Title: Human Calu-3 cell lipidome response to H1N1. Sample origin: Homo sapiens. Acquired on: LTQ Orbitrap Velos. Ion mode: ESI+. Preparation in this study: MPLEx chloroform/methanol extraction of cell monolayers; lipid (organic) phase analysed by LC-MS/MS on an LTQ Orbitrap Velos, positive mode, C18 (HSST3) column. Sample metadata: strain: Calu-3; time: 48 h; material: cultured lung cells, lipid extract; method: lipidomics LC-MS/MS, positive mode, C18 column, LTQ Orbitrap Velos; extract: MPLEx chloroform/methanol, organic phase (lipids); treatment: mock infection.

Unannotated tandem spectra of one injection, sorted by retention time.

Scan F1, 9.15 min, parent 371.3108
Product m/z,Height (%)
110.9705,4
128.9786,26
146.9686,20
241.1626,26
259.1435,100
268.2844,16
329.0132,9
353.1643,13
354.0319,4
355.0601,16

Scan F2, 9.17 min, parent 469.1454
Product m/z,Height (%)
184.0095,17
198.2538,6
226.7982,5
255.0929,5
262.9946,5
266.2098,3
285.1283,3
312.0239,4
324.0130,4
349.1506,6
355.1994,7
357.2779,3
383.8761,10
387.0678,5
407.0112,9
408.9268,34
411.1678,4
414.0151,4
422.3326,6
424.1112,3
433.0706,9
437.3715,3
441.2601,5
450.2769,29
451.3086,100
452.3678,5
459.4694,6

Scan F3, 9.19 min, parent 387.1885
Product m/z,Height (%)
175.0130,13
231.0749,8
275.0643,9
331.1261,100
387.1880,11

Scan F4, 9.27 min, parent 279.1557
Product m/z,Height (%)
139.0346,3
141.0626,4
149.0568,13
166.9733,9
195.0993,4
204.9803,100
215.2142,6
219.1338,11
233.1837,8
234.9524,6
243.1212,8
249.1947,4
251.1472,4
261.1290,71
262.0444,4

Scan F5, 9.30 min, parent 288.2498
Product m/z,Height (%)
106.0849,100
177.0648,4
178.0684,12
227.1973,31
270.2387,4
288.2494,40

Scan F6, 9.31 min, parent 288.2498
Product m/z,Height (%)
106.0764,100
178.1219,6
227.2443,29
270.2733,22
271.2847,13

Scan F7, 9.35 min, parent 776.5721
Product m/z,Height (%)
435.1754,3
442.4379,4
445.2047,4
591.6180,100
629.5514,3
657.1885,4
678.6035,6
692.1021,4
715.7467,5
740.4016,5
741.5803,3
754.1272,7
758.4838,11
759.4253,6

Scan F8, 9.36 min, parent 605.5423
Product m/z,Height (%)
93.0688,4
95.0844,39
97.1000,22
107.0840,3
109.0998,29
111.1154,14
121.0996,18
123.1152,16
125.1307,2
135.1149,17
137.1307,7
139.1098,2
149.1305,10
151.1461,5
153.1250,3
163.1453,4
165.1617,4
179.1758,1
247.2386,9
249.2531,2
265.2489,20
267.2644,6
605.5417,100

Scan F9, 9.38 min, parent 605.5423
Product m/z,Height (%)
135.1522,12
265.2396,100
267.2595,35
321.3817,28
391.2013,9
464.7129,14
484.2155,10
487.0397,11
493.7375,18
503.6626,12
507.6172,17
520.1200,15
521.0696,9
525.3757,21
529.2944,9
531.5248,9
544.8768,12
547.2474,20
560.7140,10
562.9427,27
570.2750,13
573.1343,12
573.8593,17
575.0429,18
587.1717,71
588.0954,62
589.2071,19
597.0858,24

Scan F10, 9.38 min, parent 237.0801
Product m/z,Height (%)
116.9666,88
134.9768,11
195.0334,100
227.9223,4

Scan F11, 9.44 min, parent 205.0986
Product m/z,Height (%)
85.0187,3
111.0249,8
123.0926,5
135.1225,7
145.0318,5
149.0559,76
159.1046,19
161.0254,10
163.1598,12
164.0250,15
187.0779,100
188.0352,13
200.9534,9
202.0051,27

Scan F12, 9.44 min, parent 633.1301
Product m/z,Height (%)
95.0843,7
97.1000,5
109.0998,6
110.9300,1
111.1157,2
121.0996,3
123.1151,4
134.0855,1
135.1147,4
149.1312,2
197.1644,1
241.0015,1
255.1947,1
265.2491,4
293.2787,1
499.0838,1
574.1005,1
633.1298,100

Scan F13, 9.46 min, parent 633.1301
Product m/z,Height (%)
149.1632,23
247.1100,20
252.1235,11
265.2255,26
293.3287,36
341.1261,20
351.3916,10
377.1743,10
477.1512,9
478.0590,9
492.8720,13
502.5583,11
513.2225,22
535.3385,10
543.1656,12
548.0366,21
551.7155,9
559.4216,19
564.3483,14
571.3044,20
573.1960,26
577.7866,11
588.8059,16
600.8589,9
607.8720,14
614.8484,23
615.5267,100
616.5321,60

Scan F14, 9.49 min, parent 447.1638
Product m/z,Height (%)
259.0097,5
335.0400,13
391.1021,100
447.1634,15

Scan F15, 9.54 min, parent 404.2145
Product m/z,Height (%)
111.0748,4
131.0768,4
152.1498,7
239.2994,5
251.7586,6
268.1613,4
273.1870,6
278.3368,6
283.3130,5
292.2053,5
300.2529,4
312.1295,6
316.3592,7
319.9071,5
325.1808,10
341.2667,14
345.7531,12
347.0652,4
348.2235,7
358.7573,12
361.1158,13
363.1067,3
368.2333,12
373.3138,16
374.4499,7
386.1197,100
387.2527,94
395.7659,59

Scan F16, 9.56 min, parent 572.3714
Product m/z,Height (%)
383.1665,56
384.0877,4
385.2953,4
393.0422,3
398.3060,3
409.6852,4
453.3108,4
475.2049,5
487.0164,3
487.9120,4
499.2365,4
502.3298,6
512.0363,6
513.2355,9
514.5301,14
519.4055,4
527.9507,4
529.1262,7
530.4447,6
531.3463,9
536.1592,5
537.3800,18
554.3751,28
555.3357,100
561.9938,6

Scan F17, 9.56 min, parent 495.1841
Product m/z,Height (%)
127.0137,11
179.0443,11
181.0235,32
195.0389,11
209.0546,8
227.0442,5
283.1053,18
313.1156,55
329.1105,6
369.1776,93
383.0601,6
410.1711,4
439.1222,100
495.1834,75

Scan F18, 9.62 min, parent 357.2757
Product m/z,Height (%)
113.1496,8
115.0093,34
133.0665,18
135.1066,4
147.0631,4
149.1230,5
161.1177,7
201.1457,5
203.1638,6
207.1115,4
209.1407,6
215.1910,12
221.1776,25
227.1143,22
229.1976,8
235.1136,16
243.1321,15
245.1367,100
247.1678,15
249.1618,6
261.2233,15
275.1483,16
297.0847,5
312.8403,6
321.1145,9
339.1485,65
340.1118,9
340.9951,17

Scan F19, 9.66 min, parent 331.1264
Product m/z,Height (%)
98.9830,5
101.0585,9
175.0130,100
227.0435,8
231.0748,22
275.0642,23
331.1262,92

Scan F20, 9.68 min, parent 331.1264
Product m/z,Height (%)
83.0683,7
175.0255,38
177.0583,5
180.9484,7
203.0601,5
227.0302,3
231.0528,22
253.0543,29
254.9739,13
270.3094,3
271.2061,5
274.9855,100
285.1401,15
289.0274,5
299.1842,4
303.1205,5
313.1645,26
314.2175,11

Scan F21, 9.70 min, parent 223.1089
Product m/z,Height (%)
105.0077,8
145.0710,20
149.0619,4
176.9874,31
179.0567,5
181.2071,7
186.2023,10
187.1060,7
195.1531,13
205.1441,100
207.0680,20

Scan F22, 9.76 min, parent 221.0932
Product m/z,Height (%)
104.9710,8
117.1215,5
137.0311,14
143.0583,18
145.0235,4
151.1082,7
159.8862,6
161.1455,8
163.0931,5
164.1325,5
175.0619,3
177.1750,4
179.1623,9
185.1712,9
193.0968,100
203.1157,97
204.1349,11

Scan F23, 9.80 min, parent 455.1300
Product m/z,Height (%)
155.0918,9
157.0199,7
213.0526,11
227.2319,12
249.0378,8
266.1945,7
267.0367,9
271.0726,16
301.2524,10
315.3069,7
341.2758,16
349.1284,7
354.0293,6
355.9836,8
369.7545,10
373.1941,11
375.1575,30
395.2041,100
397.2818,30
399.2794,8
410.9586,10
414.0896,6
418.8754,8
419.5068,23
426.5053,10
436.3325,36
437.2668,66
438.1096,32

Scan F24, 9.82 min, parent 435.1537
Product m/z,Height (%)
98.9830,100
147.0785,17
147.1148,4
208.9500,5
210.9470,17
212.9438,6
246.9984,6
283.0484,4
379.0918,5
435.1534,39

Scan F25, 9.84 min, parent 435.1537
Product m/z,Height (%)
208.9302,5
210.9413,5
212.8950,4
321.0115,36
322.8864,100
324.2231,4
324.9889,34
377.1496,10
379.0206,14
403.1011,28
417.0895,9

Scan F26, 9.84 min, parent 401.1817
Product m/z,Height (%)
91.9529,21
100.0758,22
109.0998,33
111.0431,33
133.0841,27
145.0983,25
151.0835,23
175.1090,44
189.9470,25
219.1388,27
312.3592,25
361.9594,100
365.3145,49
383.3247,99

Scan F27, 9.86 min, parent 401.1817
Product m/z,Height (%)
195.1116,7
240.2180,4
256.2082,14
257.1305,8
265.0412,13
269.2912,12
275.2878,7
281.3236,4
298.1743,6
300.3315,12
301.2725,6
311.1193,10
314.0966,4
327.2108,5
331.3253,6
338.1761,5
340.9373,14
343.2623,6
345.0710,9
357.4223,14
360.0685,4
363.1031,4
365.4130,27
369.2298,8
383.2818,100
384.2608,21
392.8587,12
401.1867,40

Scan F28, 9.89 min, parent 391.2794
Product m/z,Height (%)
71.0804,6
113.0274,29
148.9247,82
166.9375,14
261.0787,20
279.0612,100
373.1539,13

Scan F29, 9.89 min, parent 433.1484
Product m/z,Height (%)
98.9830,38
147.1149,5
208.9503,9
210.9471,11
212.9437,1
215.1404,1
223.0487,2
244.9940,11
279.1102,2
320.9149,2
321.0245,6
322.9117,1
377.0864,9
388.1929,1
433.1483,100

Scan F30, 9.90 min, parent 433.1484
Product m/z,Height (%)
208.9443,6
210.9043,8
215.1468,4
223.0566,5
244.9497,9
279.0621,15
318.8989,8
320.9406,100
322.9006,66
335.1779,6
377.0880,48
388.1978,18
415.2171,4

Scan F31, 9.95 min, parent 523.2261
Product m/z,Height (%)
141.0159,4
165.8743,4
201.2585,5
225.0166,7
309.3391,7
317.3797,5
325.2805,5
349.3308,6
365.1967,7
368.1717,4
385.4400,40
386.2144,6
388.2817,6
391.3840,5
401.1322,7
421.3544,6
429.4607,5
448.2779,8
460.1497,6
461.3530,15
463.2417,24
464.0946,9
465.2460,66
466.1472,5
467.2033,7
479.0719,11
505.2248,100
506.1265,21

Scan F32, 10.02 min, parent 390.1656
Product m/z,Height (%)
93.8796,8
105.0326,19
128.9515,11
170.9283,9
205.0977,22
228.7437,7
257.9052,8
318.8537,9
333.1307,27
334.1342,100

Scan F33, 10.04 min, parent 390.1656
Product m/z,Height (%)
325.2044,24
326.8736,3
329.1628,10
333.1636,6
334.0755,12
371.4442,13
372.1639,100
373.1407,12

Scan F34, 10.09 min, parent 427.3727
Product m/z,Height (%)
101.0585,54
111.0427,100
129.0530,52
147.0630,3
318.8554,4
409.2227,10
427.3669,4

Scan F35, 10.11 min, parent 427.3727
Product m/z,Height (%)
111.0942,4
128.9725,14
269.1572,100
287.1494,27
367.0719,7
409.3923,9
410.3473,3

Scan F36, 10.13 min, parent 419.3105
Product m/z,Height (%)
127.1248,53
149.0107,11
265.2433,7
271.1188,5
275.0251,100
293.1233,44
297.1249,3
360.2273,3
361.3851,4
363.3408,5
383.2094,5
387.2325,6
392.1634,3
401.2135,28
402.1796,6

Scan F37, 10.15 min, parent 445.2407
Product m/z,Height (%)
166.9594,6
223.0081,20
260.3068,11
261.0600,10
269.2404,15
299.2348,9
316.0301,12
319.1128,3
323.1948,8
351.2436,18
360.8685,6
362.9984,6
369.2848,21
370.1381,8
381.2720,27
400.0020,5
409.1264,19
415.0863,12
417.3326,11
426.6517,4
427.2771,37
428.2610,25
429.1066,100
435.7564,17
436.7771,42

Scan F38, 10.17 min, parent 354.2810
Product m/z,Height (%)
103.0598,100
175.0427,96
336.3186,11
337.2350,56

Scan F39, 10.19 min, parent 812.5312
Product m/z,Height (%)
207.9120,81
356.2645,3
454.2168,6
605.6909,82
627.5401,67
645.6136,4
714.6869,53
725.5487,100
777.2358,5
794.3060,6

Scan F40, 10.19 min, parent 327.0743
Product m/z,Height (%)
91.0531,12
98.9830,5
105.0322,58
129.0682,9
153.0678,3
171.0416,3
207.1138,8
229.0979,2
233.0329,6
249.0876,8
251.0431,2
327.0735,100

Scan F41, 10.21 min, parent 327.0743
Product m/z,Height (%)
104.9678,40
129.0656,5
205.0346,24
207.0464,100
221.0388,3
249.0489,5
250.9141,16
309.1369,9
327.0743,12

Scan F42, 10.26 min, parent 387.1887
Product m/z,Height (%)
175.0129,12
231.0748,7
275.0641,9
331.1260,100
387.1878,10

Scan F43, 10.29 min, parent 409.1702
Product m/z,Height (%)
183.1113,3
219.2686,12
245.2725,6
251.1043,4
275.2159,6
277.0951,6
307.1163,5
317.1898,4
325.2579,3
327.1019,6
334.8959,5
336.9565,5
345.3178,15
346.3014,9
349.2982,6
350.3571,6
351.3164,10
356.4023,8
359.3867,7
363.3924,15
364.3692,7
367.8964,5
373.3113,4
374.2824,18
391.3748,100
392.2543,50
395.4336,4

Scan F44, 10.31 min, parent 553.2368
Product m/z,Height (%)
272.1420,5
313.8930,5
349.2863,5
383.1830,5
388.3882,7
407.2375,5
409.2592,6
425.2926,5
451.1207,5
468.0285,11
476.4777,4
479.3086,7
492.3485,8
493.0961,31
493.9169,7
495.1985,97
496.5787,11
497.2512,6
508.8369,17
509.7881,11
512.9338,5
517.3994,19
518.2281,7
525.5772,5
535.3465,100
536.3715,41
544.5206,14
546.8741,7

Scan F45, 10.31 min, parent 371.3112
Product m/z,Height (%)
101.0584,10
105.0322,23
111.0427,27
116.9665,13
129.0529,29
138.9905,3
147.0630,7
191.0830,7
195.0333,100
205.0979,6
233.0935,6
268.2598,21
268.9462,7
285.0042,3
310.9921,9
315.1324,3
329.0027,8
353.0414,3
355.0674,4
361.9580,3

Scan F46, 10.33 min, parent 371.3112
Product m/z,Height (%)
111.0525,3
128.9725,22
147.0572,18
241.0700,28
249.0895,4
251.0604,5
259.1319,100
268.1889,16
311.0521,5
315.1924,4
328.9544,12
353.1177,17
354.1444,4
355.0301,20

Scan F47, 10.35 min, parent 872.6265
Product m/z,Height (%)
590.2139,5
687.5858,100
688.2086,8
785.3779,13
786.6536,7
854.4821,6
855.5120,13
860.5305,4

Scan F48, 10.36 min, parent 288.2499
Product m/z,Height (%)
106.0849,100
177.0649,5
178.0684,16
227.1972,42
270.2389,4
288.2492,14

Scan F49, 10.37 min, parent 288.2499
Product m/z,Height (%)
88.0778,16
106.0579,100
178.1930,5
227.1398,49
228.1467,4
260.3164,5
270.2156,31
271.2153,16

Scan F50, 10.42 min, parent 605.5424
Product m/z,Height (%)
93.0688,4
95.0844,46
97.1000,23
107.0843,6
109.0998,30
111.1154,15
121.0995,20
123.1152,16
125.1305,2
135.1149,18
137.1306,8
149.1305,8
151.1460,4
153.1252,3
163.1454,3
165.1613,3
177.1594,1
179.1773,2
247.2382,8
249.2543,3
265.2490,21
267.2643,9
605.5417,100

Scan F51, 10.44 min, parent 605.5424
Product m/z,Height (%)
165.1423,2
247.2337,7
265.1491,13
266.1998,3
267.2082,4
329.0820,2
339.2661,3
396.3670,2
417.3300,4
461.2387,3
520.1084,4
521.0118,4
529.2753,3
531.6528,3
543.2313,4
545.2485,5
546.0985,2
547.2727,14
558.2928,3
561.2523,2
563.2132,2
569.5084,2
570.3437,7
571.2578,2
587.5042,29
588.4454,15
597.2805,2
605.5355,100
